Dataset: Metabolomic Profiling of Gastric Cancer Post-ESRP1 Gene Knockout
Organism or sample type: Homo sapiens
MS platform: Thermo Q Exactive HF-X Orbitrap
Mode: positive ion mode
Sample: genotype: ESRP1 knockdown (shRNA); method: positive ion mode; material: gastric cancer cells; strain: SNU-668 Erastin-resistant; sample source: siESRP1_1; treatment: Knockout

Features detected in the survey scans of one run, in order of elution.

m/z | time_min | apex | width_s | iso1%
273.167 | 6.64 | 1.2e6 | 2 | -
764.177 | 6.64 | 1.1e6 | 3 | -
356.263 | 6.65 | 1.2e7 | 49 | 21
323.294 | 6.65 | 2.5e6 | 10 | -
783.571 | 6.65 | 1.6e6 | 7 | -
114.074 | 6.65 | 1.4e6 | 3 | -
510.293 | 6.65 | 9.4e5 | 2 | -
249.157 | 6.65 | 2.0e6 | 18 | -
388.287 | 6.65 | 1.7e6 | 2 | -
135.080 | 6.65 | 1.6e6 | 8 | -
638.571 | 6.65 | 1.2e6 | 2 | -
209.081 | 6.66 | 1.1e7 | 3 | 11
530.389 | 6.66 | 1.0e7 | 42 | 25
279.159 | 6.66 | 8.5e6 | 7 | -
191.070 | 6.66 | 6.2e6 | 3 | -
167.034 | 6.66 | 4.7e6 | 3 | -
454.291 | 6.66 | 3.9e6 | 3 | -
581.399 | 6.66 | 2.6e6 | 5 | -
492.404 | 6.66 | 2.4e6 | 2 | -
190.050 | 6.66 | 2.3e6 | 4 | -
478.389 | 6.66 | 2.1e6 | 4 | -
643.525 | 6.66 | 2.1e6 | 7 | -
588.431 | 6.66 | 2.1e6 | 11 | -
495.327 | 6.66 | 1.8e6 | 11 | -
388.183 | 6.66 | 1.7e6 | 4 | -
447.292 | 6.66 | 1.4e6 | 3 | -
297.101 | 6.67 | 4.5e6 | 7 | -
121.029 | 6.67 | 4.5e6 | 3 | -
362.241 | 6.67 | 3.3e6 | 7 | -
331.145 | 6.67 | 1.9e6 | 9 | -
115.095 | 6.67 | 1.1e6 | 20 | -
593.597 | 6.68 | 1.4e7 | 3 | 52
325.321 | 6.68 | 4.4e6 | 3 | -
425.214 | 6.68 | 3.2e6 | 12 | -
487.296 | 6.68 | 1.9e6 | 5 | -
659.499 | 6.68 | 1.6e6 | 3 | -
77.578 | 6.68 | 1.6e6 | 5 | -
196.865 | 6.68 | 1.5e6 | 16 | -
71.073 | 6.68 | 1.4e6 | 2 | -
407.276 | 6.68 | 1.4e6 | 9 | -
